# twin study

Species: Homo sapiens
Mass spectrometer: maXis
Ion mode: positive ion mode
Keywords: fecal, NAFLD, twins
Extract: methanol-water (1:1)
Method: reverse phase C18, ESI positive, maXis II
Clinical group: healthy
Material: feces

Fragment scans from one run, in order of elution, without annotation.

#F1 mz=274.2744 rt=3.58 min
Dominant [> 50 %]:
274.2745
Minor [5–20 %]:
93.0693,95.0832,103.0965,106.0864,119.0776,139.0375,165.0565,219.1493,229.0683,247.1479,248.1182,252.1092,256.2637,257.2026,271.1234

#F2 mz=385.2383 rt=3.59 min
Dominant [> 50 %]:
385.2388
Major [20–50 %]:
173.0971,231.1349,367.2124
Minor [5–20 %]:
81.0698,93.0666,109.1085,111.0794,128.0544,133.0979,135.0811,141.0921,161.1385,163.1004,181.1338,213.1211,228.1995,255.1416,304.1237,321.2242,349.2159,369.2405

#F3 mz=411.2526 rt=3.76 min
Dominant [> 50 %]:
411.2525
Minor [5–20 %]:
81.0660,97.1010,115.0734,131.0821,133.1055,135.0764,149.0483,159.0989,173.1389,179.0768,195.1041,195.1810,203.1459,209.1003,211.1456,238.1456,251.1706,290.1116,331.1484,380.2053,409.2827

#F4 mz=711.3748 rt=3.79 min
Dominant [> 50 %]:
461.2061,586.2944,711.3755
Major [20–50 %]:
152.0700,341.1628,343.1671,401.1867,443.1967,459.1920,587.2914
Minor [5–20 %]:
126.0888,211.1262,283.1459,285.1408,299.1544,311.1496,313.1672,342.1663,402.1895,466.2609,568.2776,584.2768

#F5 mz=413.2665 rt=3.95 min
Dominant [> 50 %]:
411.2486,413.2669
Minor [5–20 %]:
131.0611,141.0664,160.9759,213.1706,220.1033,245.9907,271.0835,398.3083,399.2994
Trace [≤ 5 %]:
86.0771,110.0621,119.0472,159.1167,161.0497,185.0952,187.1522,211.0710,245.1928,264.1491,315.0935

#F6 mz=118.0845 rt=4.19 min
Dominant [> 50 %]:
118.0848
Minor [5–20 %]:
94.0115,96.0064

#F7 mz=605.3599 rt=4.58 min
Dominant [> 50 %]:
173.0539,190.0828,256.2678
Major [20–50 %]:
133.0590,179.0366,388.2890,398.2738,416.2841
Minor [5–20 %]:
76.0212,133.0326,135.1123,150.0595,174.0594,201.1592,257.2651,291.0758,298.2810,308.2550,322.1606,365.2845,502.2726,603.3482

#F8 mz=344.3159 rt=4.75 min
Dominant [> 50 %]:
282.2779,300.2890,344.3171
Major [20–50 %]:
301.2910
Minor [5–20 %]:
83.0839,85.0996,88.0743,97.0326,216.1128,249.2113,254.2898,264.1598,264.2632,270.2768,283.2873,284.3070,285.3029,326.3142
Trace [≤ 5 %]:
120.0719,255.0489,295.1682,342.2018

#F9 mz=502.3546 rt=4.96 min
Dominant [> 50 %]:
502.3528
Minor [5–20 %]:
162.0903,175.1467,370.0627,438.1509,499.3726,500.3705
Trace [≤ 5 %]:
81.0673,126.0856,130.0870,140.0717,163.1476,175.0786,176.1172,179.9676,247.1514,265.2041,297.2275,323.1311,327.2925,414.2078,485.3673

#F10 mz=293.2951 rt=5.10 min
Dominant [> 50 %]:
293.2932
Minor [5–20 %]:
121.0963,194.9587,200.1484,207.1823,213.1681,221.2014,253.1132,278.2143

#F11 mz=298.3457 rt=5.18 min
Dominant [> 50 %]:
298.3465
Minor [5–20 %]:
95.0828,123.1162,158.1731,158.1884,163.1485,171.0012,172.1078,179.1402,184.0717,184.2105,186.2229,197.0705,201.8772,204.0711,209.1953,254.2857,265.1482,276.0988,280.2614
Trace [≤ 5 %]:
109.1337

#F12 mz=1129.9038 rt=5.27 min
Dominant [> 50 %]:
359.2943
Major [20–50 %]:
360.2973
Minor [5–20 %]:
149.1309,163.1462,195.1377,249.1841,341.2834,735.6013,753.6055
Trace [≤ 5 %]:
95.0831,135.1138,167.1051,177.1623,181.1211,189.1621,191.1803,205.1946,209.1567,245.2255,263.2025,323.2722,754.6003

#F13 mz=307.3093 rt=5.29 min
Dominant [> 50 %]:
307.3052
Minor [5–20 %]:
97.0740,110.0805,123.0917,151.0732,151.1455,161.0930,161.1288,207.0625,211.0179,305.2473,305.2952

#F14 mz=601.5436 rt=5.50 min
Dominant [> 50 %]:
283.2633
Major [20–50 %]:
265.2536
Minor [5–20 %]:
95.0837,97.1027,111.0778,121.1000,149.1349,153.1311,163.1490,177.1630,185.1513,199.1674,213.1879,247.2441,284.2667
Trace [≤ 5 %]:
83.0856,85.0987,97.0661,111.1172,127.1507,167.1449,266.2615

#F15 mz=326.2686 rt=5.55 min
Dominant [> 50 %]:
116.0672,326.2694
Major [20–50 %]:
324.2920
Minor [5–20 %]:
109.0980,117.0790,263.2296,280.2581,292.1761,307.2587
Trace [≤ 5 %]:
97.9908,176.1457,181.1799,199.1673,214.1830,226.2486,227.2026,283.2550,284.2610,286.1803,303.2215,306.2792,310.1377

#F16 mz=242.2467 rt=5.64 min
Dominant [> 50 %]:
242.2486
Minor [5–20 %]:
88.0749,102.0927,128.9900,196.9053
Trace [≤ 5 %]:
130.1234,156.0925

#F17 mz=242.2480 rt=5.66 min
Dominant [> 50 %]:
242.2496
Minor [5–20 %]:
88.0761,111.1154,116.1060,165.0109
Trace [≤ 5 %]:
162.0663,235.9710

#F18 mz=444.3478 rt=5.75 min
Dominant [> 50 %]:
444.3489
Major [20–50 %]:
165.0904
Trace [≤ 5 %]:
109.0614,109.0991,120.0791,133.1024,136.0728,137.0962,140.1090,159.0022,165.0556,166.0583,175.1462,177.0840,182.0784,263.2179,414.3342,425.3163,425.3596,427.3199,427.3580,442.3426

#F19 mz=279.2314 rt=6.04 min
Dominant [> 50 %]:
95.0845,279.2279
Major [20–50 %]:
81.0676,93.0729,107.0830,109.0986,123.1134
Minor [5–20 %]:
83.0838,94.9936,111.0834,121.0677,121.0977,135.1105,142.1155,145.0766,149.1329,155.1019,163.1133,174.1281,177.1604,191.1545,243.2151

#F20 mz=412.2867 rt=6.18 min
Dominant [> 50 %]:
150.0572,412.2888
Major [20–50 %]:
104.0534,364.2855
Minor [5–20 %]:
81.0702,119.0815,126.0894,133.0346,151.0621,245.2284,263.2419,318.2750,365.2917,366.2821
Trace [≤ 5 %]:
84.0793,95.0825,151.1494,161.1273,266.2474,291.1719,301.1928,342.2855

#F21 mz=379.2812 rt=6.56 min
Dominant [> 50 %]:
379.2807
Major [20–50 %]:
121.0613,337.1599
Minor [5–20 %]:
85.0631,95.0855,107.0829,122.0663,138.0932,140.9868,145.0245,153.0217,159.1075,166.9862,169.0121,190.9959,199.0245,217.0368,335.1441,339.1680,359.1193,377.1578,377.3299

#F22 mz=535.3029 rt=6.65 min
Dominant [> 50 %]:
535.3053
Minor [5–20 %]:
311.3566,533.3871
Trace [≤ 5 %]:
97.9918,100.0403,125.0472,125.0823,133.0620,242.1217,265.1866,276.0943,292.6882,309.2003,311.2153,313.6790,359.2910,373.2379,403.1908,416.2766,465.1885,495.3351,532.4456

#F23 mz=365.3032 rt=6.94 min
Dominant [> 50 %]:
365.3021
Major [20–50 %]:
346.3151
Minor [5–20 %]:
79.0560,110.0938,162.1347,166.0695,170.1023,178.1228,178.9864,224.9971,269.1230,279.1592,363.2736
Trace [≤ 5 %]:
173.1271

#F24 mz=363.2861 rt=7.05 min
Dominant [> 50 %]:
363.2910
Minor [5–20 %]:
135.0494,166.0891,186.0495,213.1713,266.2815,361.2548,361.3423

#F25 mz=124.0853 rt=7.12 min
Dominant [> 50 %]:
124.0845
Minor [5–20 %]:
80.0476,83.0571,106.0118

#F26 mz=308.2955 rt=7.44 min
Dominant [> 50 %]:
308.2933
Minor [5–20 %]:
111.1244,126.0830,138.1277,140.1442,149.1212
Trace [≤ 5 %]:
83.0862,97.0963,103.0403,110.0942,121.0989,124.1133,218.8688,266.1035,291.2685

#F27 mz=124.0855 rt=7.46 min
Dominant [> 50 %]:
124.0873
Minor [5–20 %]:
83.0575,107.0639

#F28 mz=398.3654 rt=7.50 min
Dominant [> 50 %]:
86.0956,132.1012
Minor [5–20 %]:
87.0978,227.1867,267.2823,331.2183,352.3570,380.3433,381.3114,398.3615
Trace [≤ 5 %]:
109.1043,111.1264,123.0418,131.0927,134.1104,140.0086,214.1503,236.1491,242.1949,244.2034,316.0387,381.3627

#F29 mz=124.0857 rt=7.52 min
Dominant [> 50 %]:
124.0854
Minor [5–20 %]:
123.0792,123.1185,124.0382

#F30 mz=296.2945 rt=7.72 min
Dominant [> 50 %]:
296.2910
Minor [5–20 %]:
85.0986,226.2443,268.2964,278.2906
Trace [≤ 5 %]:
84.0785,99.1145,100.0731,123.0393,179.1117,181.0641,199.0932,212.2413,252.1145,258.0310,279.2776

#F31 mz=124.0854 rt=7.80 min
Dominant [> 50 %]:
124.0859
Minor [5–20 %]:
83.0557,107.0585

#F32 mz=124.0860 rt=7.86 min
Dominant [> 50 %]:
124.0853
Minor [5–20 %]:
112.0423

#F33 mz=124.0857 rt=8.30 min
Dominant [> 50 %]:
124.0856
Trace [≤ 5 %]:
82.9439

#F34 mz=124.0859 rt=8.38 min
Dominant [> 50 %]:
124.0836
Major [20–50 %]:
83.0593

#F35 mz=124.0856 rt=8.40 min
Dominant [> 50 %]:
124.0854
Minor [5–20 %]:
84.0551
Trace [≤ 5 %]:
83.0572

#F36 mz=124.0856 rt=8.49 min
Dominant [> 50 %]:
124.0845
Minor [5–20 %]:
83.0588,84.0640

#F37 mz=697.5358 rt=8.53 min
Dominant [> 50 %]:
697.5361
Major [20–50 %]:
414.2969
Minor [5–20 %]:
119.0893,187.1475,323.2657,358.2829,397.2715
Trace [≤ 5 %]:
82.0750,108.0816,159.0849,159.1142,169.1030,214.1728,215.1786,318.2162,321.2508,339.2625,340.2708,415.3087,513.7185,676.5815,695.5115

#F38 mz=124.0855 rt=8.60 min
Dominant [> 50 %]:
124.0855
Minor [5–20 %]:
83.0584

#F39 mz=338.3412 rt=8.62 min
Dominant [> 50 %]:
338.3429
Minor [5–20 %]:
95.0843,112.1123,118.0610,140.1407,164.0836,181.0858,222.7678,265.2523,280.1116,280.2990,320.3291,322.1801,336.2302

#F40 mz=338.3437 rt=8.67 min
Dominant [> 50 %]:
338.3406
Major [20–50 %]:
226.2590
Minor [5–20 %]:
95.0888,193.1638,198.2192,226.9587,236.8754,277.1733
Trace [≤ 5 %]:
320.3303

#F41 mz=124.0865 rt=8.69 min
Dominant [> 50 %]:
124.0868
Trace [≤ 5 %]:
83.0572

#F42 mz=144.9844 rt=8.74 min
Dominant [> 50 %]:
121.9671
Minor [5–20 %]:
85.0321,118.0715,123.9671,131.9624,133.9327,133.9584,144.9841
Trace [≤ 5 %]:
122.9561

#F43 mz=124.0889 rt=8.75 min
Dominant [> 50 %]:
124.0897
Minor [5–20 %]:
83.0459,83.0609,107.0559

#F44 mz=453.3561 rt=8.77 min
Dominant [> 50 %]:
187.0441,453.3575
Major [20–50 %]:
205.0579
Minor [5–20 %]:
93.0739,109.0844,125.1329,175.1602,386.3792
Trace [≤ 5 %]:
227.1061,365.2078,399.3606

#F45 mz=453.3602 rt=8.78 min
Dominant [> 50 %]:
187.0445,453.3631
Minor [5–20 %]:
86.1016,123.0542,188.0512,193.0891,205.0611,207.0782,365.1730,378.2086
Trace [≤ 5 %]:
101.0749,134.0711,195.9838,199.1491,250.1344,402.1765,451.2562

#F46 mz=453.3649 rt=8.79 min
Dominant [> 50 %]:
187.0478,453.3668
Major [20–50 %]:
188.0536
Minor [5–20 %]:
131.0885,143.0642,153.0658,179.1575,190.1034,205.0589,235.1921,243.2131,393.2464,449.2665,450.4319
Trace [≤ 5 %]:
451.3055,451.7553

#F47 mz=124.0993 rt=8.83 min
Dominant [> 50 %]:
124.0998
Trace [≤ 5 %]:
84.0603,107.0752

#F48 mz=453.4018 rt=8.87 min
Dominant [> 50 %]:
187.0640,453.4024
Minor [5–20 %]:
188.0668,205.0762
Trace [≤ 5 %]:
190.0972,196.1063,206.0838

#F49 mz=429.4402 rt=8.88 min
Dominant [> 50 %]:
165.1158
Major [20–50 %]:
429.4461
Minor [5–20 %]:
81.0826,95.1018,101.0808,111.0748,121.1204,123.0612,134.0925,137.1181,149.1178,159.1057,165.0775,166.1201,173.1288,177.1216,205.1552,218.1992,219.1723,275.2491,278.2659,427.3721

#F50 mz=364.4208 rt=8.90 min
Dominant [> 50 %]:
364.4215
Minor [5–20 %]:
95.0852,98.1045,110.1207,149.0531,168.1008,346.4068
Trace [≤ 5 %]:
180.1733

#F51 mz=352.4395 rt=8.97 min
Dominant [> 50 %]:
97.1220,111.1417,112.1387,161.1210,182.0929,292.3658,296.3651,335.9559
Major [20–50 %]:
114.0599,126.1546,333.2901,350.2274

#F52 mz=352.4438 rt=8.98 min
Dominant [> 50 %]:
92.0693,96.1059
Major [20–50 %]:
86.0814,123.0672,189.1729,279.1879,310.3358,333.8239,350.3761

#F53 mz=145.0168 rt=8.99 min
Dominant [> 50 %]:
121.9948
Major [20–50 %]:
131.9942,145.0188
Minor [5–20 %]:
76.0578,104.0746,118.0881,123.9984
Trace [≤ 5 %]:
76.9462,102.0889,103.9768,133.9951

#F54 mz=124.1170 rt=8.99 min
Dominant [> 50 %]:
124.1171
Minor [5–20 %]:
83.0807
Trace [≤ 5 %]:
84.0665,106.0745

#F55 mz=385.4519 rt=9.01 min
Dominant [> 50 %]:
385.4504
Minor [5–20 %]:
97.0899,109.0925,367.4419
Trace [≤ 5 %]:
82.0953,95.1206,97.0625,98.0938,105.1009,109.1288,137.1688,144.1397,149.1634,164.1224,187.1969,199.1989,217.2310,299.3601,368.4341,372.8543,383.2823,383.3755

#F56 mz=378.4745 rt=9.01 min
Dominant [> 50 %]:
86.0808,123.0724,307.2616
Major [20–50 %]:
97.1252,318.3910,319.2202,358.3699,374.2928,375.7903

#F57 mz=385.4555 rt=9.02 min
Dominant [> 50 %]:
385.4551
Minor [5–20 %]:
97.0908,109.0929,367.4364,368.4449
Trace [≤ 5 %]:
83.0702,83.1050,95.1123,99.0970,117.1024,123.1135,133.1417,147.1625,151.1499,159.1529,185.1832,213.2179,215.2330,217.2551,241.2635,245.2560,383.3962

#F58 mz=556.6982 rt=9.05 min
Dominant [> 50 %]:
538.6805
Major [20–50 %]:
539.6879,556.6996
Minor [5–20 %]:
83.1073,95.1123,97.1299,123.0741,326.3992,520.6620,521.6794,538.5770
Trace [≤ 5 %]:
97.1146,107.1190,114.1250,121.0995,126.0814,158.1299,167.1968,189.1155,207.1572,281.1832,311.3802

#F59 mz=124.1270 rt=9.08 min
Dominant [> 50 %]:
124.1263
Minor [5–20 %]:
82.0903,83.0874,100.9787,107.0928

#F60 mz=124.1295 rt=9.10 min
Dominant [> 50 %]:
124.1290
Minor [5–20 %]:
83.0869
Trace [≤ 5 %]:
84.0729,108.1064

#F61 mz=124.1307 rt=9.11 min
Dominant [> 50 %]:
124.1297
Minor [5–20 %]:
83.0930
Trace [≤ 5 %]:
85.0718

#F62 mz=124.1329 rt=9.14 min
Dominant [> 50 %]:
124.1331
Trace [≤ 5 %]:
83.0899

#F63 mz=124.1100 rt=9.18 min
Dominant [> 50 %]:
124.1096
Minor [5–20 %]:
83.0735,107.0753
